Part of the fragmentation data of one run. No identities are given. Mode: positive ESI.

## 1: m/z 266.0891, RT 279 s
150.984; 100 / 168.995; 45 / 105.035; 44 / 209.026; 33 / 253.018; 27 / 212.985; 24 / 230.997; 16 / 215.024; 16 / 164.961; 10 / 151.986; 9 / 148.991; 7 / 210.026; 7 / 179.003; 7 / 95.049; 7 / 197.012; 6 / 166.997; 6 / 130.978; 6 / 205.018; 6 / 169.999; 6 / 194.027; 6 / 163.078; 6 / 119.084; 6

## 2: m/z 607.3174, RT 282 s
387.207; 100 / 369.196; 33 / 366.142; 19 / 277.216; 15 / 388.211; 13 / 607.317; 12 / 365.139; 12 / 295.228; 11 / 370.203; 11 / 261.109; 10 / 287.118; 8 / 351.189; 7 / 151.112; 6 / 184.074; 6 / 367.146; 6 / 353.229; 5 / 133.086; 5 / 367.214; 5 / 269.108; 4 / 155.105; 4 / 262.113; 4 / 605.303; 4

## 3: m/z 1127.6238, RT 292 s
428.251; 100 / 429.255; 23 / 683.377; 19 / 282.182; 17 / 218.114; 17 / 541.335; 13 / 211.144; 11 / 340.162; 11 / 473.241; 9 / 993.573; 8 / 183.150; 8 / 453.247; 7 / 684.380; 7 / 857.459; 7 / 856.959; 7 / 566.331; 6 / 994.572; 6 / 542.338; 5 / 245.128; 4 / 147.077; 4 / 430.255; 4 / 344.197; 4

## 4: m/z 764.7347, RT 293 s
245.130; 100 / 217.134; 89 / 455.225; 88 / 471.191; 46 / 183.151; 38 / 70.066; 30 / 764.732; 27 / 473.237; 25 / 344.197; 25 / 227.127; 18 / 219.147; 18 / 218.135; 17 / 211.146; 16 / 249.113; 13 / 456.230; 13 / 247.144; 13 / 229.121; 12 / 246.137; 11 / 335.177; 11 / 415.228; 10 / 472.192; 10 / 445.246; 9

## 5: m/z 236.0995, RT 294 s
105.034; 100 / 189.043; 21 / 227.060; 20 / 171.034; 16 / 163.077; 13 / 95.049; 12 / 201.045; 8 / 209.048; 8 / 207.055; 7 / 106.038; 6 / 153.024; 6 / 131.003; 5 / 81.071; 5 / 105.070; 5 / 77.041; 5 / 146.998; 5 / 149.015; 5 / 217.077; 5 / 219.052; 5 / 167.023; 5 / 205.041; 5 / 119.087; 4

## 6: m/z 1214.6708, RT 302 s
505.231; 100 / 730.342; 69 / 410.239; 39 / 683.375; 29 / 731.347; 27 / 506.235; 25 / 279.137; 23 / 926.460; 23 / 226.119; 21 / 340.164; 17 / 367.234; 16 / 473.239; 14 / 268.165; 14 / 422.239; 13 / 856.958; 12 / 480.317; 12 / 282.180; 12 / 211.144; 12 / 684.378; 12 / 857.457; 11 / 227.103; 11 / 166.054; 11

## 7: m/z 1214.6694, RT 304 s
505.230; 100 / 730.340; 66 / 410.238; 38 / 683.375; 32 / 279.136; 31 / 226.118; 29 / 506.237; 25 / 731.343; 24 / 340.164; 20 / 211.145; 17 / 282.181; 17 / 926.457; 17 / 480.320; 17 / 452.213; 16 / 857.459; 15 / 566.322; 15 / 367.230; 14 / 268.166; 13 / 227.101; 13 / 856.962; 13 / 166.052; 13 / 927.457; 13

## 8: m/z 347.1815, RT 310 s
113.060; 100 / 165.055; 51 / 149.060; 33 / 347.183; 33 / 121.028; 32 / 345.131; 24 / 105.034; 14 / 223.093; 14 / 114.062; 9 / 345.164; 8 / 109.102; 7 / 215.022; 7 / 166.059; 7 / 197.011; 6 / 123.081; 5 / 121.100; 5 / 135.080; 5 / 95.086; 5 / 237.101; 4 / 141.019; 4 / 163.075; 4 / 251.120; 4

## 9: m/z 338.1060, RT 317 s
336.186; 100 / 338.103; 85 / 215.024; 41 / 335.184; 37 / 149.059; 33 / 163.111; 27 / 107.085; 25 / 109.064; 22 / 179.001; 22 / 245.070; 21 / 97.065; 20 / 105.069; 19 / 161.096; 19 / 247.087; 17 / 81.070; 16 / 229.083; 16 / 263.077; 16

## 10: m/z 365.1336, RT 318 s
365.132; 100 / 149.058; 25 / 105.032; 21 / 247.084; 16 / 109.099; 15 / 91.053; 14 / 215.020; 13 / 363.213; 13 / 285.061; 12 / 275.116; 12 / 149.096; 11 / 197.012; 9 / 93.068; 9 / 195.100; 8 / 243.095; 8 / 201.078; 8 / 119.085; 8 / 201.117; 8 / 259.084; 8 / 183.107; 7 / 229.077; 7 / 107.083; 7

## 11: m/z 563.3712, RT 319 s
563.371; 100 / 227.127; 11 / 184.073; 7 / 561.334; 6 / 189.112; 3 / 125.096; 3 / 245.137; 3 / 261.110; 3 / 171.101; 3 / 397.219; 3 / 373.182; 2 / 415.232; 2 / 275.114; 2 / 228.131; 2 / 323.177; 2 / 439.234; 1 / 351.178; 1 / 97.101; 1 / 185.078; 1 / 337.102; 1 / 299.058; 1 / 257.069; 1

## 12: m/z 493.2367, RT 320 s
493.236; 100 / 275.113; 13 / 491.257; 12 / 491.292; 12 / 257.108; 8 / 303.145; 8 / 249.108; 7 / 285.065; 6 / 247.087; 5 / 261.108; 5 / 335.261; 5 / 125.094; 5 / 151.109; 4 / 184.074; 4 / 95.087; 4 / 305.135; 4 / 351.250; 4 / 127.110; 4 / 265.136; 3 / 277.133; 3 / 161.094; 3 / 179.107; 3

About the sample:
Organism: Homo sapiens
MS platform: maXis
Study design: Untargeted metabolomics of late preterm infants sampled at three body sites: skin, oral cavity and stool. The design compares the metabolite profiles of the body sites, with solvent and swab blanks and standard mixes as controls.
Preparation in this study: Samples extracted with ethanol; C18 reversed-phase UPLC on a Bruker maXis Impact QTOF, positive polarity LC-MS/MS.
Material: oral cavity swab
Clinical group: healthy late preterm infant
Method: C18 RP-UPLC maXis Impact positive mode
Accession: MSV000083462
